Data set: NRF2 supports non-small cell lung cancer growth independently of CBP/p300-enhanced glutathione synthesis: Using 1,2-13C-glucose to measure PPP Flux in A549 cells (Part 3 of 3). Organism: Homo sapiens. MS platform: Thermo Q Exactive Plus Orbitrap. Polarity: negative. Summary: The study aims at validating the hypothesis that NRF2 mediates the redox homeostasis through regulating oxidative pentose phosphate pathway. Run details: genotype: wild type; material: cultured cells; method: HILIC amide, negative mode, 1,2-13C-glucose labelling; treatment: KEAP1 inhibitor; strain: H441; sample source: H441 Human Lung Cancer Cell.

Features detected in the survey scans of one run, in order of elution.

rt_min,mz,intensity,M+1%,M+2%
3.17,60.016,8.1e6,-,-
3.18,189.048,5.2e7,9,29
3.18,187.041,4.3e7,11,2
3.18,223.019,3.1e7,7,28
3.18,221.012,2.5e7,10,4
3.18,188.052,1.3e7,15,38
3.18,300.996,1.0e7,-,-
3.18,297.047,8.2e6,-,-
3.18,298.990,7.6e6,-,-
3.18,90.027,2.0e7,-,-
3.18,295.040,1.4e7,-,-
3.18,134.894,1.2e7,-,-
3.18,293.034,8.0e6,-,-
3.19,91.030,2.0e8,-,-
3.19,189.033,7.9e6,8,4
3.19,89.023,3.1e8,6,-
3.22,141.016,2.0e7,-,-
3.22,60.016,1.2e7,-,-
3.23,91.030,2.0e8,-,-
3.26,127.000,5.4e6,-,-
3.26,60.016,8.3e6,-,-
3.28,89.023,2.5e8,6,-
3.28,91.030,1.7e8,3,-
3.29,60.016,5.9e6,2,-
3.29,91.030,1.6e8,-,-
3.31,91.030,1.8e8,-,-
3.31,90.027,1.7e7,8,-
3.33,89.023,2.8e8,6,1
3.33,91.030,1.8e8,-,-
3.33,90.027,1.7e7,-,-
3.35,92.033,5.8e6,-,-
3.36,91.030,2.0e8,0,-
3.36,90.027,2.0e7,-,-
3.38,89.023,3.1e8,6,-
3.38,91.030,2.0e8,4,-
3.39,218.103,2.9e7,10,1
3.40,89.023,3.0e8,0,-
3.43,164.071,1.9e7,10,-
3.43,89.023,3.1e8,0,1
3.43,91.030,2.1e8,4,-
3.45,92.033,7.2e6,-,-
3.46,92.033,7.2e6,-,-
3.46,89.023,3.2e8,7,-
3.47,130.086,4.4e7,7,1
3.48,203.044,3.3e7,9,29
3.48,201.038,2.6e7,14,-
3.49,92.033,7.4e6,-,-
3.50,89.023,3.0e8,-,-
3.51,91.030,2.0e8,-,-
3.56,91.030,1.5e8,-,-
3.56,89.023,2.2e8,7,1
3.58,157.011,6.4e6,-,-
3.60,271.095,1.3e7,13,-
3.60,269.088,8.2e6,17,-
3.60,273.101,5.2e6,-,-
3.62,89.023,1.0e8,0,-
3.62,134.046,9.2e6,-,-
3.63,91.030,6.4e7,4,-
3.63,89.023,8.4e7,0,1
3.63,130.086,3.3e7,7,1
3.63,179.055,5.2e6,-,-
3.64,90.027,6.2e6,-,-
3.65,218.103,3.0e7,10,1
3.66,112.984,1.4e7,-,-
3.68,89.023,3.3e7,-,-
3.69,380.844,7.6e6,6,28
3.69,128.958,1.2e8,2,7
3.69,296.882,1.4e7,4,20
3.73,142.974,6.5e7,3,7
3.73,127.000,1.3e7,4,-
3.75,146.045,2.3e7,6,17
3.75,112.984,6.0e6,-,-
3.77,89.023,1.4e7,-,-
3.77,148.043,6.4e6,6,4
3.78,199.037,5.2e7,5,1
3.79,60.016,6.7e6,-,-
3.80,89.023,1.1e7,-,-
3.81,141.016,1.7e7,-,-
3.82,128.034,6.8e7,7,5
3.82,226.012,7.3e6,7,7
3.84,156.990,9.7e7,5,8
3.84,141.016,2.0e7,4,1
3.85,60.016,8.2e6,-,-
3.85,183.078,4.2e7,5,1
3.85,181.071,3.1e7,8,-
3.86,79.956,1.4e7,-,-
3.87,271.004,6.1e6,-,-
3.87,249.022,4.1e7,4,10
3.87,79.956,1.8e7,-,-
3.88,124.006,1.2e9,0,4
3.88,125.010,2.6e7,-,-
3.88,116.071,2.0e7,-,-
3.88,125.006,8.7e6,-,-
3.88,449.949,5.4e6,8,25
3.88,286.978,8.7e7,4,13
3.88,306.078,6.4e6,6,5
3.89,116.071,2.4e7,6,-
3.89,89.023,1.1e7,-,-
3.90,221.984,2.2e7,4,6
3.90,183.078,1.6e7,-,-
3.90,181.071,1.5e7,6,-
3.90,207.968,9.9e6,4,8
3.90,181.062,8.2e6,4,-
3.90,91.030,7.5e6,-,-
3.90,180.066,6.8e6,-,-
3.90,186.099,6.1e6,8,-
3.90,60.016,8.3e6,-,-
3.91,141.016,1.5e7,-,-
3.91,127.000,5.2e6,-,-
3.93,128.958,1.2e7,-,-
3.93,60.016,9.2e6,-,-
3.94,114.055,5.2e7,7,6
3.94,212.033,1.6e7,9,7
3.95,60.016,1.0e7,-,-
3.95,144.972,7.1e6,-,-
3.96,240.952,6.6e6,-,-
3.96,142.974,9.7e7,-,-
3.96,338.929,1.9e7,9,23
3.96,157.993,1.5e7,2,1
3.98,89.023,6.0e6,2,-
3.98,60.016,1.1e7,-,-
3.99,254.968,1.8e7,-,-
3.99,158.988,2.5e7,5,1
4.00,144.972,6.4e6,4,-
4.00,352.945,4.5e7,10,21
4.00,436.906,1.4e7,-,-
4.00,534.884,6.1e6,12,-
4.01,156.990,3.3e8,-,-
4.01,450.922,2.7e7,12,30
4.01,548.899,1.1e7,14,39
4.03,60.016,8.9e6,-,-
4.04,144.972,5.2e6,-,-
4.08,60.016,1.2e7,-,-
4.09,60.016,1.2e7,-,-
4.12,89.023,5.3e6,-,-
4.14,248.973,2.2e7,2,-
4.14,134.046,5.8e6,8,-
4.14,89.023,5.9e6,8,-
4.14,135.029,6.6e7,11,12
4.14,60.016,1.1e7,-,-
4.18,245.043,1.5e7,7,23
4.18,60.016,1.1e7,-,-
4.19,60.016,1.2e7,-,-
4.20,156.990,2.2e8,5,8
4.20,142.974,5.0e7,3,7
4.20,352.945,2.0e7,9,21
4.20,450.922,1.0e7,12,31
4.20,254.968,9.7e6,7,14
4.20,338.929,7.2e6,8,22
4.22,205.989,2.0e7,3,6
4.22,63.961,8.4e6,-,-
4.23,108.011,8.8e7,0,4
4.23,254.988,4.1e7,4,12
4.23,60.016,1.2e7,-,-
4.24,239.014,2.6e7,4,8
4.24,135.029,2.5e7,11,-
4.24,248.973,2.1e7,2,-
4.24,63.961,1.0e7,-,-
4.24,175.999,5.1e6,3,5
4.25,190.015,1.7e7,5,4
4.25,60.016,1.2e7,-,-
4.25,219.042,6.5e6,8,26
4.26,88.039,2.8e7,4,28
4.26,170.043,3.9e7,8,26
4.26,252.047,6.3e6,7,-
4.26,112.984,6.0e6,-,-
4.27,127.000,1.1e8,3,1
4.27,334.050,1.2e7,11,26
4.27,142.019,3.1e7,-,-
4.27,498.056,8.3e6,19,29
4.28,291.008,4.5e7,9,-
4.28,209.004,1.7e7,7,-
4.28,416.053,1.3e7,14,26
4.28,141.010,6.9e6,-,-
4.28,580.059,5.6e6,19,25
4.28,358.995,5.3e6,13,-
4.28,141.070,5.8e6,-,-
4.28,374.014,5.3e6,-,-
4.30,373.011,4.8e7,-,-
4.30,455.014,3.6e7,13,-
4.30,537.017,2.4e7,-,-
4.30,701.024,7.0e6,-,-
4.30,212.065,5.9e6,8,-
4.31,634.039,9.6e6,-,-
4.31,61.227,5.4e6,-,-
4.31,141.022,7.1e6,-,-
4.33,619.020,1.2e7,19,-
4.33,305.023,2.6e8,9,-
4.33,387.026,2.6e8,-,-
4.33,469.029,1.7e8,14,-
4.33,551.033,1.0e8,16,4
4.33,633.036,5.2e7,-,-
4.33,715.039,2.5e7,21,-
4.33,140.961,6.1e6,6,-
4.34,141.010,7.1e6,-,-
4.37,223.020,1.3e8,-,-
4.37,388.030,2.9e7,23,-
4.37,200.053,9.2e6,-,-
4.37,471.034,5.6e6,-,-
4.38,797.043,5.3e6,-,-
4.40,170.043,1.5e7,5,-
4.40,88.039,8.0e6,-,-
4.40,416.053,6.4e6,14,-
4.40,334.050,5.2e6,14,-
4.40,498.056,5.2e6,14,-
4.40,141.071,6.1e6,-,-
4.41,124.000,5.2e6,-,-
4.41,156.027,1.5e7,5,-
4.41,402.037,8.0e6,13,-
4.41,484.040,6.2e6,15,-
4.42,320.034,6.7e6,16,-
4.43,224.023,8.9e6,-,-
4.44,141.010,6.9e6,-,-
4.44,60.016,8.5e6,-,-
4.47,141.016,8.9e8,4,-
4.47,60.016,7.4e6,-,-
4.48,316.117,2.4e7,12,6
4.48,398.120,1.4e7,16,7
4.48,480.123,1.0e7,14,7
4.48,216.099,8.2e6,9,-
4.48,298.102,5.5e6,-,-
4.49,242.080,1.2e7,6,-
4.49,562.126,7.3e6,20,7
4.51,124.000,5.4e6,-,-
4.52,197.057,5.7e6,7,-
4.52,143.020,8.6e6,-,-
4.53,141.070,6.2e6,5,-
4.54,186.038,1.0e7,8,-
4.54,104.034,5.1e6,-,-
4.54,60.016,1.1e7,-,-
4.54,141.010,6.2e6,-,-
4.54,131.045,5.9e6,-,-
4.55,213.049,7.8e6,-,-
4.57,378.055,6.8e6,10,7
4.57,678.054,5.2e6,24,14
4.57,514.047,3.2e7,16,8
4.57,596.050,1.3e7,24,11
4.57,296.052,1.3e7,8,5
4.58,432.044,6.3e7,15,7
4.58,214.048,3.7e7,7,4
4.58,131.045,8.3e6,-,-
4.58,306.077,1.7e8,10,7
4.58,328.059,1.6e8,11,6
4.58,410.062,1.3e8,15,7
4.58,350.041,7.2e7,12,7
4.58,396.046,1.5e7,14,9
4.58,418.028,6.8e6,15,-
4.59,146.045,6.3e7,8,11
4.59,250.031,2.4e7,11,10
4.59,168.027,2.4e7,7,12
4.59,228.049,1.0e7,10,12
4.59,332.034,1.4e7,13,13
4.60,414.037,1.0e7,16,14
4.60,496.041,7.9e6,14,14
4.61,141.010,5.9e6,-,-
4.61,140.961,5.9e6,4,-
4.62,141.010,6.3e6,-,-
4.63,179.055,2.5e8,7,1
4.63,239.077,1.9e8,9,2
4.63,225.061,1.6e7,9,-
4.63,161.045,8.5e6,7,-
4.64,715.040,1.6e7,21,-
4.64,142.019,3.4e7,-,-
4.64,633.036,3.3e7,18,-
4.64,455.014,1.9e7,-,-
4.64,470.033,1.6e7,-,-
4.64,537.017,1.2e7,15,-
4.64,619.020,7.2e6,18,6
4.64,140.963,5.5e6,-,-
4.65,551.033,6.5e7,16,4
4.65,141.011,6.4e6,-,-
4.65,469.029,1.1e8,-,-
4.66,141.071,5.6e6,-,-
4.67,528.967,1.0e7,10,-
4.67,610.971,5.3e6,13,-
4.67,96.968,1.2e8,-,-
4.67,364.961,3.3e7,7,2
4.67,446.964,1.9e7,10,3
4.68,282.958,5.2e7,5,2
4.68,78.958,5.1e7,-,-
4.68,260.976,3.5e7,5,2
4.68,342.896,1.8e7,-,-
4.68,424.899,1.2e7,-,-
4.68,200.954,8.8e6,-,-
4.68,506.902,7.6e6,-,-
4.68,268.942,6.7e6,-,-
4.68,484.837,6.6e6,-,-
4.68,178.972,9.9e7,2,1
4.68,260.892,1.3e7,-,-
4.68,320.914,1.2e7,-,-
4.68,500.811,1.2e7,-,-
4.68,462.855,9.4e6,-,-
4.68,380.851,8.1e6,-,-
4.68,440.873,7.9e6,-,-
4.68,522.792,6.6e6,-,-
4.68,380.935,5.8e6,-,-
4.68,402.917,5.6e6,-,-
4.68,298.932,2.0e7,2,-
4.68,358.870,1.5e7,-,-
4.68,478.828,1.4e7,-,-
4.68,238.910,1.0e7,-,-
4.68,164.956,9.9e6,-,-
4.68,598.788,6.4e6,-,-
4.69,336.888,3.4e7,-,-
4.69,456.847,2.0e7,-,-
4.69,576.806,1.0e7,-,-
4.69,78.958,1.3e8,-,-
4.69,554.823,9.3e6,-,-
4.70,216.928,7.8e7,-,-
4.70,198.917,2.7e7,-,-
4.70,434.864,2.2e7,-,-
4.70,532.841,8.6e6,-,-
4.70,78.958,1.7e8,-,-
4.70,314.906,6.4e7,1,2
4.70,412.883,2.3e7,-,-
4.71,96.968,5.9e8,0,1
4.71,176.935,1.9e8,0,2
4.71,292.924,2.0e7,-,-
4.71,158.925,6.9e6,-,-
4.71,194.946,2.7e8,0,2
4.72,414.846,7.1e6,6,-
4.73,168.990,2.2e7,7,-
4.73,170.997,1.3e7,3,-
4.74,60.016,1.3e7,-,-
4.75,230.015,7.9e6,22,21
4.76,78.958,5.6e7,-,-
4.76,60.016,1.1e7,-,-
4.76,402.995,1.5e7,30,17
4.76,67.343,6.8e6,-,-
4.77,377.114,7.0e6,16,5
4.77,379.121,6.5e6,15,7
4.77,302.534,1.5e7,32,-
4.77,303.537,6.1e6,57,-
4.78,606.075,1.3e8,34,-
4.78,608.081,5.7e7,57,-
4.78,610.088,3.4e7,53,-
4.78,612.095,1.3e7,45,26
4.78,67.343,7.0e6,-,-
4.79,174.946,1.1e7,-,-
4.79,540.054,6.2e6,-,-
4.79,67.343,6.0e6,-,-
4.79,134.017,5.5e6,-,-
4.79,541.058,5.3e6,-,-
4.80,197.057,1.5e7,7,2
4.80,300.049,1.1e7,10,2
4.80,195.050,6.4e6,-,-
4.81,96.968,9.7e7,-,-
4.81,317.099,6.5e6,17,9
4.82,78.958,2.2e7,-,-
4.82,112.936,2.4e7,-,-
4.83,78.958,2.0e7,-,-
4.84,134.017,8.4e6,-,-
4.84,61.017,5.3e6,-,-
4.85,154.974,1.0e7,6,-
4.85,156.981,8.7e6,-,-
4.85,60.016,1.2e7,-,-
4.86,96.968,5.3e7,-,-
4.86,333.060,2.7e7,11,23
4.86,184.985,9.9e6,7,-
4.86,186.992,7.6e6,3,1
4.87,96.959,1.5e7,-,-
4.87,166.974,1.8e7,6,-
4.87,168.981,1.4e7,-,-
4.88,78.958,3.0e7,-,-
4.89,264.943,2.1e7,7,4
4.89,266.949,1.7e7,3,5
4.89,567.055,1.5e7,-,-
4.89,568.058,1.0e7,-,-
4.89,176.926,9.3e6,-,-
4.89,569.061,7.5e6,-,-
4.89,570.065,5.8e6,-,-
4.89,387.035,5.6e6,13,5
4.90,96.959,1.9e8,0,4
4.90,194.927,5.0e7,-,-
4.91,60.016,1.3e7,-,-
4.92,248.973,1.8e7,3,-
4.92,78.958,1.5e7,-,-
4.94,168.042,7.7e6,5,-
4.94,261.029,5.8e6,9,8
4.95,133.013,1.2e8,-,-
4.95,154.027,1.1e7,-,-
4.95,354.062,8.9e6,13,8
4.96,60.016,1.3e7,1,-
4.97,60.016,1.4e7,-,-
4.98,189.051,5.5e6,8,7
5.00,140.011,1.0e7,1,1
5.00,78.958,9.7e6,-,-
5.00,338.067,5.9e6,12,7
5.01,60.016,1.3e7,1,-
5.01,78.958,9.8e6,-,-
5.01,265.043,7.3e7,0,2
5.01,531.093,8.5e6,2,4
5.01,363.020,5.1e6,-,-
5.02,60.016,1.3e7,1,-
5.06,247.057,1.1e7,12,10
5.06,60.016,1.1e7,-,-
5.06,88.987,5.4e6,-,-
5.07,60.016,1.3e7,-,-
5.08,78.958,1.6e7,-,-
5.08,89.023,5.9e6,-,-
